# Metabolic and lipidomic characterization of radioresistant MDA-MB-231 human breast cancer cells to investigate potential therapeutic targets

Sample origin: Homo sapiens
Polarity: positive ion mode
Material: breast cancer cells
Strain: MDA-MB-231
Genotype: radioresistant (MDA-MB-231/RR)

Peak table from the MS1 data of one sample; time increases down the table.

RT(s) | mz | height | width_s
2 | 1019.9 | 2.0e4 | 2
2 | 834.6 | 2.9e4 | 7
2 | 767.4 | 2.2e4 | 3
2 | 748.2 | 2.0e4 | 2
2 | 522.3 | 1.9e4 | 5
2 | 808.2 | 1.9e4 | 2
3 | 826.5 | 2.4e4 | 2
3 | 777.7 | 2.0e4 | 2
3 | 829.1 | 1.9e4 | 2
3 | 647.5 | 1.9e4 | 1
3 | 985.1 | 2.8e4 | 6
3 | 825.2 | 2.8e4 | 2
3 | 576.2 | 2.8e4 | 11
3 | 733.2 | 2.3e4 | 1
3 | 776.1 | 2.0e4 | 1
3 | 610.6 | 3.9e4 | 11
3 | 746.6 | 3.5e4 | 3
3 | 1041.6 | 2.1e4 | 3
3 | 812.0 | 2.1e4 | 2
3 | 749.2 | 2.1e4 | 2
3 | 578.5 | 3.5e4 | 3
3 | 750.4 | 2.5e4 | 2
3 | 806.7 | 2.4e4 | 4
3 | 757.8 | 2.0e4 | 1
3 | 720.5 | 3.9e4 | 5
3 | 796.8 | 2.8e4 | 2
3 | 562.7 | 2.4e4 | 2
3 | 784.3 | 2.4e4 | 1
3 | 622.2 | 2.3e4 | 2
3 | 622.9 | 2.3e4 | 4
3 | 822.3 | 3.1e4 | 2
3 | 774.6 | 2.8e4 | 9
3 | 798.2 | 2.8e4 | 2
3 | 640.6 | 2.5e4 | 14
3 | 826.2 | 2.2e4 | 1
3 | 626.0 | 2.1e4 | 1
3 | 686.2 | 2.0e4 | 2
3 | 601.8 | 2.0e4 | 1
3 | 730.5 | 1.9e4 | 4
3 | 575.4 | 1.9e4 | 2
